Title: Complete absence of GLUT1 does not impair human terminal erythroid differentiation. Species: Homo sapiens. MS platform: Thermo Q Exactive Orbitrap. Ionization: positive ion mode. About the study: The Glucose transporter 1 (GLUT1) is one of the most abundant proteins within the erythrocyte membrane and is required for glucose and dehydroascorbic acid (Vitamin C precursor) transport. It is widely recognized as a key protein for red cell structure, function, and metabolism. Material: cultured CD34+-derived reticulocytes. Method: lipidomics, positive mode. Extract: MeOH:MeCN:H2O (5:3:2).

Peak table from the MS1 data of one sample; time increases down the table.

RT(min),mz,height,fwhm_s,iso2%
2.55,770.5680,7.8e4,9,-
2.55,748.5474,5.9e4,12,-
2.55,808.5470,3.5e4,16,-
2.55,183.0098,2.9e4,14,-
2.55,149.0596,2.3e4,7,-
2.57,590.4773,9.4e4,5,-
2.57,631.5038,7.6e4,12,-
2.57,870.6192,3.3e4,10,-
2.57,381.1671,2.9e4,7,-
2.59,780.5160,9.6e4,16,-
2.59,154.1419,8.3e4,71,-
2.59,780.5526,7.6e4,10,-
2.59,810.5625,5.6e4,9,-
2.59,283.1750,3.2e4,95,-
2.59,195.1379,3.1e4,117,-
2.59,153.0909,2.8e4,10,-
2.59,199.1691,2.4e4,10,-
2.62,698.5112,1.3e5,4,-
2.62,760.5828,1.3e5,12,-
2.62,361.2734,1.2e5,10,-
2.62,828.5361,1.1e5,10,27
2.62,463.3778,9.3e4,7,-
2.62,441.2970,8.1e4,7,-
2.62,726.5059,7.1e4,9,-
2.62,385.2731,6.2e4,9,-
2.62,820.5473,5.5e4,5,-
2.62,762.5973,5.1e4,7,-
2.62,845.5310,3.3e4,7,-
2.62,806.5658,2.9e4,7,-
2.62,192.1095,2.8e4,12,-
2.64,746.5100,1.4e5,8,-
2.64,732.5165,6.9e4,9,-
2.64,623.5716,5.4e4,9,-
2.64,372.1008,4.1e4,18,-
2.66,808.5835,1.4e5,12,-
2.66,724.5250,1.4e5,5,-
2.66,235.2378,1.3e5,28,-
2.66,699.5430,1.3e5,8,-
2.66,363.2890,1.2e5,10,-
2.66,762.5047,1.1e5,13,-
2.66,790.5589,9.4e4,6,-
2.66,445.3673,8.9e4,9,-
2.66,263.2690,6.9e4,32,-
2.66,812.5774,3.6e4,10,-
2.66,251.1852,3.3e4,83,-
2.66,373.2329,3.0e4,16,-
2.68,491.3842,1.4e5,6,-
2.68,717.5533,1.3e5,5,-
2.68,424.4256,1.3e5,4,-
2.68,885.5467,6.4e4,6,-
2.70,782.5314,1.6e5,18,-
2.70,702.5049,9.9e4,8,-
2.70,534.4516,8.1e4,8,-
2.70,377.2282,3.5e4,16,-
2.70,405.2594,2.9e4,6,-
2.72,389.3046,1.6e5,10,-
2.72,806.5551,1.4e5,5,-
2.72,805.6108,1.4e5,9,-
2.72,601.5179,1.2e5,5,-
2.72,1174.7588,1.1e5,5,-
2.72,1287.8241,1.0e5,6,-
2.72,537.5353,9.9e4,6,-
2.72,261.1803,4.8e4,57,-
2.72,473.2854,4.4e4,38,-
2.72,421.2541,3.9e4,21,-
2.72,445.2906,3.2e4,16,-
2.72,216.0276,3.0e4,17,-
2.75,1169.7598,1.5e5,6,-
2.75,886.5553,1.3e5,13,-
2.75,1145.7614,1.2e5,5,-
2.75,365.3049,3.6e4,5,-
2.77,651.5335,1.5e5,5,-
2.77,577.5183,1.4e5,8,-
2.77,679.5646,6.4e4,6,-
2.77,831.5553,6.0e4,5,-
2.77,181.1222,3.8e4,71,-
2.77,213.1485,2.9e4,128,-
2.79,862.6049,1.5e5,5,-
2.79,884.6481,1.5e5,8,-
2.79,459.2850,1.3e5,17,-
2.79,771.6237,1.2e5,8,-
2.79,507.2850,1.1e5,11,-
2.79,567.3422,1.1e5,9,-
2.79,850.5963,7.4e4,14,-
2.79,1300.8238,6.8e4,13,-
2.79,274.2737,5.3e4,18,-
2.79,769.6069,5.1e4,8,-
2.79,245.1856,4.6e4,56,-
2.81,483.4154,1.5e5,5,-
2.81,425.3618,1.4e5,5,-
2.81,665.6185,9.4e4,6,-
2.81,1281.8114,7.5e4,5,-
2.81,491.2964,4.8e4,39,-
2.81,399.2272,4.3e4,18,-
2.81,435.2700,4.0e4,21,-
2.81,415.2436,4.0e4,38,-
2.81,489.2801,3.8e4,19,-
2.83,802.5371,1.7e5,6,-
2.83,829.6759,6.6e4,10,-
2.83,170.1538,3.5e4,19,-
2.85,1273.8356,1.0e5,5,-
2.87,1230.7990,1.3e5,5,-
2.89,916.6522,1.1e5,6,-
2.89,597.4852,7.7e4,5,-
2.89,436.2331,5.6e4,61,-
2.91,876.5088,8.0e4,7,-
2.96,892.6001,1.7e5,11,-
2.96,313.2728,1.7e5,5,-
2.96,1255.8339,1.6e5,6,-
2.96,298.3466,4.4e4,10,-
3.00,801.5432,1.1e5,10,-
3.02,185.0568,1.6e5,9,-
3.02,159.0413,1.2e5,7,-
3.02,364.2601,1.2e5,7,-
3.04,260.1534,7.9e4,33,-
3.04,260.0560,6.4e4,20,-
3.04,200.0957,5.8e4,32,-
3.06,629.5429,1.3e5,5,-
3.06,159.0326,8.6e4,37,-
3.06,653.5492,7.7e4,5,-
3.06,701.5570,6.8e4,10,-
3.06,438.3790,5.1e4,105,-
3.06,387.2886,4.6e4,8,-
3.08,183.0099,7.1e4,41,-
3.08,261.1803,4.8e4,17,-
3.10,389.3041,1.6e5,6,-
3.10,872.6454,1.5e5,5,-
3.10,888.6429,1.5e5,5,-
3.10,383.3303,9.7e4,8,-
3.10,355.0691,7.7e4,5,-
3.10,706.5366,5.1e4,6,-
3.10,482.4052,4.7e4,103,-
3.10,205.1104,4.3e4,25,-
3.12,637.5550,8.3e4,6,-
3.12,703.2139,5.5e4,9,-
3.12,401.3412,4.4e4,38,-
3.12,475.3013,3.3e4,6,-
3.14,816.6471,1.4e5,5,-
3.14,473.2868,5.1e4,16,-
3.14,165.0509,3.7e4,25,-
3.16,158.9723,1.1e5,51,-
3.16,157.9745,6.1e4,50,-
3.19,263.1701,1.5e5,35,-
3.19,279.1478,9.1e4,41,-
3.19,241.0857,6.8e4,30,-
3.21,788.6705,1.6e5,5,-
3.21,799.6005,1.2e5,5,-
3.21,801.6497,9.9e4,8,-
3.21,807.6063,9.1e4,16,-
3.21,217.1048,7.8e4,14,-
3.21,900.6827,6.0e4,8,-
3.21,790.5365,3.2e4,17,-
3.23,261.1307,5.3e4,21,-
3.23,273.1673,4.6e4,22,-
3.23,414.2697,3.8e4,39,-
3.23,182.0222,3.2e4,24,-
3.23,756.5527,3.1e4,17,-
3.25,827.6651,1.0e5,12,-
3.25,244.0605,4.6e4,25,-
3.25,176.9831,3.9e4,37,-
3.25,177.0435,3.8e4,26,-
3.25,201.9756,3.2e4,20,-
3.25,175.0643,2.9e4,18,-
3.25,184.1808,2.9e4,13,-
3.25,175.9853,2.8e4,20,-
3.25,201.0628,2.5e4,17,-
3.25,237.1376,2.2e4,8,-
3.27,780.5503,5.4e4,12,-
3.27,853.6848,5.4e4,7,-
3.27,221.2223,4.0e4,30,-
3.27,216.9813,4.0e4,37,-
3.27,218.1065,3.7e4,27,-
3.27,238.0610,3.6e4,38,-
3.27,172.9757,3.2e4,29,-
3.29,631.4931,6.9e4,5,-
3.29,263.0916,6.1e4,25,-
3.32,203.0339,4.7e4,25,-
3.32,222.0649,2.7e4,18,-
3.32,466.1453,2.7e4,18,-
3.34,616.1765,6.8e4,55,-
3.34,484.1556,5.0e4,22,-
3.36,630.6166,7.4e4,5,-
3.38,601.4867,6.1e4,38,-
3.38,453.2248,3.0e4,28,-
3.38,264.2731,2.2e4,20,-
3.40,155.9954,3.8e4,44,-
3.40,500.1293,2.8e4,14,-
3.43,980.2778,4.1e4,10,-
3.43,175.9547,3.0e4,22,-
3.45,236.0725,3.4e4,25,-
3.45,204.9951,3.1e4,26,-
3.45,367.3362,3.1e4,7,-
3.47,423.2140,8.5e4,52,-
3.47,140.9957,3.1e4,30,-
3.47,202.9942,2.0e4,7,-
3.47,985.2356,2.0e4,12,-
3.47,173.1286,2.0e4,7,-
3.49,397.1411,9.6e4,97,-
3.49,442.2283,6.4e4,52,-
3.49,471.2141,3.7e4,58,-
3.49,441.1888,3.0e4,41,-
3.49,236.0122,2.7e4,24,-
3.51,415.1518,1.3e5,97,-
3.51,489.2248,1.2e5,82,-
3.51,224.0260,2.3e4,22,-
3.54,483.2719,9.9e4,52,-
3.54,660.6141,7.6e4,13,-
3.54,180.0453,3.0e4,37,-
3.54,424.2180,2.7e4,25,-
3.54,531.2724,2.6e4,29,-
3.54,213.1850,2.5e4,14,-
3.54,457.1372,2.2e4,13,-
3.56,674.6295,5.1e4,20,-
3.56,701.5584,3.0e4,18,-
3.56,376.2318,2.9e4,10,-
3.56,211.1693,2.1e4,13,-
3.56,309.2061,2.0e4,12,-
3.56,195.1857,2.0e4,16,-
3.58,727.6813,5.7e4,18,-
3.58,363.1566,4.0e4,75,-
3.58,499.2459,3.1e4,35,-
3.58,267.2319,2.3e4,13,-
3.60,675.5430,2.6e4,16,-
3.60,283.1752,2.2e4,12,-
3.60,309.2272,2.0e4,9,-
3.64,439.1881,3.0e4,88,-
3.67,769.6734,7.4e4,17,-
3.67,457.1985,6.2e4,95,-
3.67,735.5725,3.0e4,12,-
3.67,546.3997,2.7e4,12,-
3.67,492.4261,2.6e4,9,-
3.69,559.4933,5.3e4,61,-
3.69,221.1172,4.5e4,94,-
3.69,462.2933,4.1e4,88,-
3.69,724.5272,3.5e4,12,-
3.69,430.2435,2.8e4,82,-
3.69,257.2110,2.8e4,86,-
3.69,804.7108,2.7e4,8,-
3.69,296.2222,2.5e4,14,-
3.69,178.1227,2.4e4,8,-
3.69,496.4211,2.3e4,12,-
3.69,471.0888,2.1e4,8,-
3.71,194.1540,2.8e4,34,-
3.71,398.1447,2.4e4,29,-
3.71,231.1591,2.4e4,9,-
3.73,177.1274,4.6e4,93,-
3.73,812.6102,3.1e4,13,-
3.73,546.9553,2.9e4,39,-
3.73,778.5736,2.7e4,9,-
3.73,184.1332,2.7e4,35,-
3.73,391.3051,2.6e4,9,-
3.75,163.1481,2.8e4,50,-
3.75,353.3413,2.6e4,30,-
3.75,570.4566,2.5e4,26,-
3.78,363.2528,3.8e4,93,-
3.78,811.6666,3.7e4,10,-
3.78,753.5619,3.2e4,7,-
3.78,165.1274,2.6e4,67,-
3.78,173.1172,2.4e4,44,-
3.78,316.2120,2.4e4,31,-
3.80,339.3451,8.4e4,102,-
3.80,366.3730,5.0e4,99,-
3.80,201.1122,4.3e4,93,-
3.80,420.3188,4.2e4,93,-
3.80,220.1696,3.9e4,93,-
3.80,267.1716,3.6e4,97,-
3.80,226.1801,3.1e4,89,-
3.80,788.6145,2.7e4,10,-
3.80,239.2006,2.5e4,63,-
3.80,175.1481,2.3e4,9,-
3.82,492.4047,1.0e5,82,-
3.82,225.1961,8.0e4,124,-
3.82,267.1590,6.6e4,86,-
3.82,448.9784,4.7e4,78,-
3.82,186.1125,3.7e4,93,-
3.82,530.9815,3.4e4,43,-
3.82,151.0754,3.2e4,80,-
3.82,285.2424,2.8e4,89,-
3.82,399.2491,2.8e4,65,-
3.82,254.1750,2.5e4,57,-
3.82,424.3634,2.4e4,34,-
3.82,237.2213,2.3e4,33,-
3.82,425.3624,2.3e4,31,-
3.84,229.1435,5.9e4,89,-
3.84,136.1121,5.7e4,84,-
3.84,720.4099,5.0e4,78,-
3.84,464.9525,4.0e4,44,-
3.84,163.1117,3.3e4,91,-
3.84,323.1851,3.2e4,80,-
3.84,211.0964,3.0e4,67,-
3.84,307.1902,2.9e4,80,-
3.84,325.1643,2.6e4,12,-
3.84,414.1851,2.6e4,31,-
3.84,229.1071,2.4e4,14,-
3.84,173.0810,2.1e4,17,-
3.86,192.0735,5.3e4,108,-
3.86,185.1173,4.8e4,98,-
3.86,235.1693,4.1e4,97,-
3.86,418.2459,3.5e4,78,-
3.86,221.1536,3.1e4,80,-
3.88,173.0961,8.3e4,86,-
3.88,181.1222,6.9e4,112,-
3.88,211.1328,6.6e4,104,-
3.88,209.1535,4.5e4,100,-
3.88,213.1121,4.2e4,94,-
3.88,277.1434,4.2e4,90,-
3.88,157.0860,3.7e4,90,-
3.88,219.1744,3.2e4,80,-
3.88,366.9755,3.0e4,41,-
3.88,147.1168,2.6e4,18,-
3.88,502.2354,2.5e4,29,-
3.88,263.2368,2.4e4,29,-
3.88,259.1903,2.2e4,12,-
3.88,208.1333,2.2e4,20,-
3.88,159.0416,2.0e4,12,-
3.91,299.1641,8.5e4,85,-
3.91,161.0960,8.4e4,90,-
3.91,193.1224,6.1e4,86,-
3.91,209.1133,4.3e4,18,-
3.91,199.1693,4.0e4,99,-
3.91,304.1754,3.9e4,88,-
3.91,281.1747,3.8e4,94,-
3.91,269.1383,3.7e4,97,-
3.91,433.0046,3.5e4,50,-
3.91,183.1381,3.2e4,81,-
3.91,260.1487,2.7e4,39,-
3.91,245.1381,2.7e4,63,-
3.91,404.2278,2.7e4,38,-
3.91,343.2953,2.5e4,21,-
3.91,355.2842,2.4e4,9,-
3.91,231.1590,2.4e4,16,-
3.93,420.2459,1.0e5,82,-
3.93,574.3163,8.1e4,80,-
3.93,202.9693,6.3e4,37,-
3.93,300.9462,6.2e4,72,-
3.93,165.0911,4.7e4,98,-
3.93,284.1857,4.7e4,84,-
3.93,136.0838,4.5e4,82,-
3.93,493.2584,3.5e4,80,-
3.93,185.0808,3.5e4,74,-
3.93,374.2172,3.2e4,73,-
3.93,762.4572,2.4e4,13,-
3.93,342.1782,2.2e4,17,-
3.95,268.9984,1.5e5,76,-
3.95,156.1577,6.9e4,84,-
3.95,183.0782,6.9e4,107,-
3.95,136.9401,3.8e4,51,-
3.95,237.1485,3.8e4,90,-
3.95,200.1281,3.4e4,87,-
3.95,216.1231,2.7e4,31,-
3.95,383.2211,2.5e4,48,-
3.95,570.4560,2.3e4,20,-
3.97,431.2427,1.6e5,81,-
3.97,284.9723,1.5e5,74,-
3.97,461.2895,1.5e5,89,-
3.97,153.0909,7.0e4,103,-
3.97,195.1380,6.0e4,106,-
3.97,449.2727,5.2e4,80,-
3.97,139.1117,4.3e4,97,-
3.97,227.0832,3.6e4,73,-
3.97,218.9433,3.5e4,48,-
3.97,171.0652,3.3e4,80,-
3.97,410.3258,3.2e4,61,-
3.97,243.1231,3.0e4,70,-
3.97,401.1955,2.5e4,18,-
3.97,329.1743,2.3e4,13,-
3.97,244.1543,2.2e4,24,-
3.99,155.1066,5.6e4,103,-
3.99,348.2016,4.7e4,80,-
3.99,219.1382,3.4e4,81,-
3.99,364.1964,2.2e4,17,-
3.99,498.2490,2.1e4,17,-
4.02,225.1124,3.4e4,74,-
4.02,153.0546,2.6e4,38,-
4.04,527.3195,1.1e5,80,-
4.04,170.1732,8.6e4,86,-
4.04,131.1625,5.5e4,94,-
4.04,197.1173,5.5e4,94,-
4.04,149.0597,4.6e4,102,-
4.04,142.1420,3.5e4,81,-
4.04,281.2474,3.3e4,93,-
4.04,401.1590,2.4e4,14,-
4.06,285.2980,1.4e5,82,-
4.06,660.3528,8.6e4,80,-
4.06,252.1675,6.7e4,82,-
4.06,175.1118,4.2e4,93,-
4.06,257.1680,3.1e4,87,-
4.06,454.2354,3.0e4,41,-
4.06,346.1859,2.9e4,26,-
4.06,272.1493,2.8e4,46,-
4.06,198.1125,2.5e4,29,-
4.06,172.0968,2.4e4,26,-
4.08,205.0037,4.8e4,55,-
4.08,283.1539,4.6e4,85,-
4.08,413.2318,4.5e4,84,-
4.08,253.1434,4.2e4,95,-
4.08,255.1227,3.0e4,78,-
4.08,167.0703,3.0e4,81,-
4.10,139.0754,6.9e4,95,-
4.10,241.1434,4.4e4,91,-
